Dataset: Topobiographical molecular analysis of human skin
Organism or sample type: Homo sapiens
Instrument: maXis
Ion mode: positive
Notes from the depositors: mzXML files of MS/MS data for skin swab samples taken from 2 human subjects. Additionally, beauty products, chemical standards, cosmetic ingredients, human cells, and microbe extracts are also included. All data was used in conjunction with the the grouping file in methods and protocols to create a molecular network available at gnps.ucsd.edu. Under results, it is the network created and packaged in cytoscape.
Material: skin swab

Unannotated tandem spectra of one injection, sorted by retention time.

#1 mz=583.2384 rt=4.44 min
91.054 9
95.052 8
102.066 8
110.106 8
117.066 11
121.064 8
124.080 11
129.067 11
133.084 16
155.097 9
166.092 8
177.110 20
185.093 9
199.127 7
223.055 7
227.873 7
232.125 9
233.070 12
235.807 9
239.079 8
245.083 7
263.130 13
277.142 8
283.149 12
284.254 8
302.266 10
302.926 8
345.163 11
380.239 8
421.110 9
523.215 15
531.309 9
563.539 8
580.358 22
581.356 30
583.235 100

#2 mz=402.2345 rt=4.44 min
99.024 13
101.043 9
104.025 8
114.105 9
124.046 11
133.102 8
145.066 14
145.103 8
153.020 8
153.091 9
158.071 9
162.098 8
163.074 8
171.102 9
178.060 8
189.091 28
190.096 12
191.085 14
195.099 10
199.995 8
243.119 13
243.181 8
277.145 100
278.146 12
293.213 10
295.153 26
325.204 8
330.214 8
337.194 8
345.237 8
349.197 8
351.247 8
367.211 8
384.268 8
399.227 11
400.298 13

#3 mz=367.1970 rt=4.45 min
103.022 3
106.077 3
117.074 3
133.099 4
138.047 4
147.083 3
152.057 3
166.132 3
168.093 3
177.090 4
185.127 3
189.089 7
193.121 3
199.132 3
210.121 3
211.090 3
223.090 3
225.189 3
234.121 3
239.091 3
249.123 3
268.096 3
268.161 3
271.132 3
275.127 3
275.170 4
289.187 3
297.189 3
313.178 3
316.204 3
318.094 3
321.209 3
326.119 3
350.212 3
365.134 100
365.189 7

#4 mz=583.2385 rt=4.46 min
89.058 5
102.068 5
107.085 5
119.085 5
124.081 8
125.094 11
133.087 12
144.089 7
146.093 8
159.111 6
161.094 5
164.104 5
165.093 4
166.078 4
168.101 10
177.082 6
177.111 6
199.124 14
219.099 7
221.133 6
232.121 5
243.802 5
311.211 9
324.101 5
334.204 6
335.219 6
387.197 5
421.216 8
523.192 7
547.299 5
550.336 7
564.342 6
581.132 5
581.299 6
581.357 13
583.236 100

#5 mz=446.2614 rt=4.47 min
99.024 4
99.046 3
101.041 12
103.021 6
111.082 4
119.012 5
139.110 4
145.067 34
147.046 20
149.058 4
155.105 4
189.093 18
190.091 4
191.074 5
227.128 10
233.119 22
234.119 9
235.095 3
241.140 7
242.149 4
245.136 8
253.143 5
259.153 9
271.155 3
272.156 4
275.129 4
277.144 7
321.171 100
322.175 22
323.170 8
409.246 4
411.233 5
425.259 3
427.229 7
429.246 19
430.243 4

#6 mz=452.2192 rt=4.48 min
130.078 15
135.076 12
147.085 11
157.013 11
162.085 11
187.075 12
191.110 12
225.195 13
228.167 11
261.175 11
268.148 11
274.175 12
275.064 14
277.212 11
293.132 11
299.060 11
316.211 11
335.182 11
344.694 14
348.151 13
350.192 12
351.212 18
352.213 12
361.154 26
361.199 11
372.228 11
403.175 11
417.114 11
419.264 11
421.252 12
435.266 19
437.280 13
442.664 17
449.179 28
449.259 14
452.215 100

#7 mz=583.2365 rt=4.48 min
128.061 11
131.087 6
133.089 6
141.069 6
177.109 9
191.085 6
193.123 6
202.133 6
207.099 6
208.134 8
217.144 6
218.091 7
227.132 6
267.159 9
296.261 6
299.168 7
305.176 9
343.136 7
347.210 8
367.218 6
371.227 6
375.214 8
379.245 6
403.203 6
407.397 6
414.236 6
473.116 6
489.318 6
519.245 6
531.357 6
547.379 7
549.309 9
580.358 8
581.289 9
581.362 17
583.232 100

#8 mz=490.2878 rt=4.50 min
97.068 5
99.024 7
101.004 5
103.021 19
104.024 5
123.079 5
133.084 6
137.053 6
145.068 9
147.046 37
148.047 6
155.111 6
189.091 17
191.072 20
227.126 15
228.140 5
233.114 10
235.098 27
236.094 6
245.139 9
277.145 6
278.096 5
279.129 12
310.226 6
320.938 6
321.171 10
323.159 8
359.240 5
365.198 100
366.200 25
367.196 11
454.285 5
457.251 8
469.241 21
487.263 8
490.284 18

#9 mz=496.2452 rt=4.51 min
101.064 8
107.083 10
137.095 8
147.044 12
147.117 14
165.093 7
167.066 7
174.090 7
194.067 8
195.144 12
207.140 11
211.131 8
221.155 8
225.108 8
226.139 7
229.156 7
233.022 7
233.158 13
256.043 9
259.098 13
261.107 83
262.113 12
283.174 7
306.125 8
329.128 7
329.157 7
346.180 7
347.216 7
399.280 8
443.277 8
449.315 8
463.294 13
493.247 9
493.274 12
494.273 10
496.241 100

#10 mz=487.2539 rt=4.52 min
91.050 7
99.024 7
103.018 13
107.087 10
111.084 7
119.090 8
121.066 12
133.100 17
145.067 15
145.103 7
146.067 9
147.046 31
189.091 9
191.070 7
218.118 7
225.110 10
227.128 38
228.128 7
233.118 17
235.099 16
241.143 11
245.137 29
277.142 11
281.143 9
299.148 19
305.173 9
305.207 10
321.168 9
323.144 9
365.197 100
373.230 10
451.224 11
452.322 8
469.240 77
470.243 11
485.273 9

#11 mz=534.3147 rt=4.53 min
103.018 4
125.095 4
145.067 7
147.046 30
148.045 7
149.044 9
165.056 3
183.096 3
189.092 9
191.072 30
192.076 6
213.110 5
231.118 4
233.118 5
235.098 17
261.104 6
278.146 4
279.124 11
280.129 4
281.141 3
321.172 3
333.203 3
335.175 3
355.208 3
359.207 8
367.180 12
368.181 4
409.224 100
410.226 23
411.224 8
415.237 3
497.266 4
499.280 3
515.281 5
532.293 3
534.312 30

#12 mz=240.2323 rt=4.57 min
105.033 23
105.052 5
106.035 7
107.085 4
117.070 4
117.086 3
117.880 4
121.096 4
123.042 8
125.097 5
126.105 4
133.084 4
137.144 4
142.061 4
149.095 3
157.015 4
163.074 62
164.078 4
165.078 3
165.129 4
193.157 4
195.171 5
197.137 4
199.064 4
201.127 3
230.108 5
237.097 4
238.053 4
238.183 7
240.230 100

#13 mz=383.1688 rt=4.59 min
103.074 9
119.074 9
121.061 10
121.099 10
149.137 11
157.082 10
177.130 10
179.098 10
189.127 9
193.121 8
195.106 12
202.072 8
207.134 11
219.173 9
222.082 21
237.103 9
263.127 10
272.206 8
292.206 9
293.209 9
297.093 9
313.181 9
323.145 21
327.222 9
343.691 9
345.242 10
358.085 10
362.235 11
363.291 9
364.004 10
364.222 9
365.118 12
368.215 9
381.186 9
381.248 13
383.165 100

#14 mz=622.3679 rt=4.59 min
97.065 5
101.040 8
103.020 14
105.019 16
109.102 7
118.079 5
145.067 7
147.046 27
148.042 5
165.124 4
189.094 9
191.073 33
193.072 5
235.098 15
236.098 9
277.149 5
279.125 11
281.132 7
302.179 5
309.194 5
321.171 9
323.150 6
365.228 7
383.167 5
435.689 5
453.265 7
455.230 9
462.264 6
497.277 100
498.277 48
499.277 9
583.324 5
603.326 6
619.374 8
620.379 9
622.364 99

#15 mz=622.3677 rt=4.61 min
103.019 11
145.065 6
147.046 54
148.050 6
189.092 10
191.071 42
192.073 13
197.078 5
207.134 6
221.083 5
227.131 5
233.119 5
235.099 19
236.097 10
277.144 6
279.123 17
299.197 5
311.228 6
323.148 9
325.158 6
337.098 9
383.165 23
384.172 7
435.235 5
455.229 7
456.237 6
497.276 100
498.281 35
499.282 8
500.295 10
564.327 6
585.372 6
607.333 6
619.374 6
620.366 7
622.363 93

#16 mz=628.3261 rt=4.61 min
95.048 19
122.105 17
125.095 20
130.065 19
143.077 16
147.049 16
176.097 18
210.998 18
227.126 18
254.144 16
263.083 34
289.175 17
295.228 17
314.693 18
317.187 18
317.396 20
338.117 16
363.875 18
365.137 23
391.205 19
407.193 21
431.653 18
437.172 16
457.281 16
491.295 16
525.320 20
577.360 19
581.770 16
591.345 23
593.306 23
596.320 23
597.367 18
612.412 16
625.306 22
626.356 20
628.321 100

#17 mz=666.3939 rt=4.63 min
113.063 4
147.046 21
149.044 5
165.058 4
189.092 4
191.073 17
193.083 4
205.082 4
235.098 16
275.132 4
277.148 5
279.123 10
323.150 6
341.202 5
351.174 4
365.132 4
365.230 4
366.137 6
367.177 9
406.130 4
444.117 4
456.225 5
493.246 5
497.271 5
499.245 8
501.612 4
502.301 4
541.301 71
542.302 24
543.298 4
544.303 4
633.331 4
663.410 6
664.335 5
664.379 4
666.389 100

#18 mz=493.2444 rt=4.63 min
107.079 6
131.086 14
146.110 6
193.102 7
197.127 6
199.096 7
201.146 7
207.117 8
209.150 8
210.164 6
246.108 6
248.077 6
251.164 6
261.114 6
262.201 6
273.165 17
274.181 10
283.022 6
289.101 6
297.142 7
329.084 6
337.207 7
344.170 6
347.702 8
348.173 7
373.220 6
381.195 7
382.205 7
392.685 7
401.218 12
417.122 7
455.211 7
461.256 6
474.273 9
491.267 15
493.240 100

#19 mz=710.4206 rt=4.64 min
103.019 9
104.020 4
117.068 8
125.060 5
131.082 6
145.105 4
147.046 25
151.023 5
181.049 4
191.070 9
235.100 11
268.174 4
279.121 8
315.176 6
323.149 4
325.172 5
365.135 36
366.134 8
366.219 5
367.143 5
367.182 5
373.230 6
408.739 4
499.272 4
521.309 4
543.278 8
551.545 4
555.282 4
585.330 33
586.329 14
587.324 8
623.384 5
648.369 4
695.402 4
708.418 5
710.417 100

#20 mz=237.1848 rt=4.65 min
105.033 43
107.087 6
109.063 5
121.059 5
121.098 5
123.047 8
127.108 11
133.098 5
137.130 5
163.074 100
163.147 7
164.076 12
171.096 8
177.162 11
183.136 5
189.079 6
189.128 6
190.160 6
191.142 6
193.157 7
194.126 6
203.142 5
203.170 5
211.119 6
213.088 5
219.097 7
219.141 9
223.096 6
223.126 6
226.940 6

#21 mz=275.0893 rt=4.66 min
105.031 19
105.070 7
107.081 7
113.054 7
117.072 8
120.976 7
129.055 7
147.117 7
159.097 6
159.114 15
160.082 6
169.103 10
173.092 7
175.035 6
177.059 8
177.167 7
187.149 8
189.073 8
192.101 9
195.069 6
200.062 8
200.088 9
201.124 7
207.177 7
209.179 6
221.153 6
225.055 6
227.108 7
233.149 7
249.183 6
254.122 7
259.206 6
269.106 7
273.060 6
273.167 7
275.086 100

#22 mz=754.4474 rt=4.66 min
91.055 10
103.020 10
137.060 7
147.046 14
149.096 7
151.099 8
155.090 7
157.070 7
159.116 9
167.048 7
189.098 7
247.135 7
270.187 9
279.124 8
334.208 7
353.188 7
357.205 7
367.178 11
377.173 7
389.144 7
439.241 8
452.236 7
472.230 7
476.483 7
562.676 8
565.892 8
587.311 8
595.774 7
625.669 7
626.376 7
629.353 35
630.350 10
631.353 8
751.472 9
752.369 7
754.442 100

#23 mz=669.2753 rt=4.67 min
94.083 16
95.050 10
99.026 9
102.056 9
121.068 11
131.032 9
141.068 20
176.115 9
245.151 8
253.191 8
261.113 13
281.172 8
326.141 9
337.105 10
337.198 13
351.210 12
353.193 10
356.168 9
431.195 11
434.209 8
439.862 11
472.287 9
476.153 11
507.583 9
528.223 9
535.890 9
603.061 10
605.862 10
637.405 14
654.387 10
665.328 10
666.430 11
667.254 12
667.397 9
667.459 9
669.271 100

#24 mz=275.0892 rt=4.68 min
101.060 6
105.034 9
107.062 5
111.116 5
131.076 6
141.088 5
147.116 5
149.057 5
149.096 5
155.140 5
158.041 5
159.073 5
165.106 5
166.094 6
167.074 6
175.070 6
178.161 5
180.103 6
191.025 5
193.155 5
195.080 6
197.070 5
207.103 7
209.197 6
218.045 5
231.092 5
232.112 5
238.151 6
247.092 6
257.242 5
259.167 5
266.127 7
267.147 6
268.151 5
273.192 9
275.088 100

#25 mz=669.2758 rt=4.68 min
95.050 8
95.087 6
105.070 5
129.069 6
131.083 5
152.062 10
157.097 6
159.080 9
169.103 10
171.122 6
179.091 5
191.104 6
191.143 6
203.136 6
227.140 9
229.123 5
267.068 6
288.115 5
317.666 6
323.168 6
325.187 5
342.962 5
348.711 6
361.221 6
364.968 6
431.214 6
500.984 7
537.746 6
604.365 7
613.363 6
615.440 6
619.388 6
626.883 6
635.394 6
666.358 6
669.271 100

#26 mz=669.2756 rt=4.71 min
95.050 6
102.066 6
105.072 6
109.065 5
129.067 6
133.062 5
137.057 5
141.069 6
156.079 9
163.075 9
163.107 6
168.088 6
169.099 17
170.107 6
193.128 6
220.122 6
235.136 6
239.140 6
277.166 8
280.260 15
281.102 7
298.271 12
309.143 6
316.282 25
331.183 6
362.182 6
397.245 6
399.344 7
514.942 7
528.309 6
545.334 6
627.570 6
651.363 7
665.432 7
667.306 10
669.269 100

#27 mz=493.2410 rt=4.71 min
99.039 6
105.068 4
105.084 4
121.041 4
139.112 5
144.089 4
148.056 4
159.082 4
159.122 4
180.111 4
191.170 4
197.118 4
215.078 6
219.094 4
233.079 6
249.089 7
267.133 4
271.122 5
291.197 6
293.206 4
295.187 5
318.155 5
321.037 5
328.131 5
375.218 5
381.188 5
394.235 5
442.313 4
457.296 4
461.329 7
490.293 8
491.189 5
491.228 6
491.263 13
491.307 5
493.238 100

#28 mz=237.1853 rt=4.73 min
82.901 8
95.083 6
105.032 60
107.086 10
110.106 8
116.037 6
117.091 13
127.110 27
133.096 19
134.100 6
139.069 7
139.108 7
142.065 7
149.098 7
151.111 19
155.103 12
163.043 7
163.073 100
164.080 6
178.998 6
179.067 7
189.073 7
191.173 6
194.115 8
203.193 7
215.014 6
216.134 11
219.082 8
219.185 7
221.101 5
235.150 6

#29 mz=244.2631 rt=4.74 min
97.996 5
99.045 6
107.087 5
109.100 6
139.074 7
143.050 6
144.053 6
145.085 6
147.044 5
155.108 5
178.079 10
183.050 8
183.091 4
191.140 5
192.051 5
193.085 6
194.058 4
197.059 5
201.066 13
207.137 8
210.072 4
219.026 5
219.188 5
222.109 6
222.972 5
227.207 6
242.246 5
244.262 100

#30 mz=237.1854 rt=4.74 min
84.042 4
105.033 38
105.069 8
107.085 4
110.066 5
117.070 4
117.087 5
119.048 4
123.043 4
123.115 4
125.093 6
127.113 5
139.113 4
143.079 4
145.101 4
151.110 8
152.116 5
153.047 4
153.121 4
155.105 12
163.074 100
164.078 7
174.132 4
197.126 4
201.161 4
207.083 5
219.172 3
221.150 4
226.127 6
235.077 3
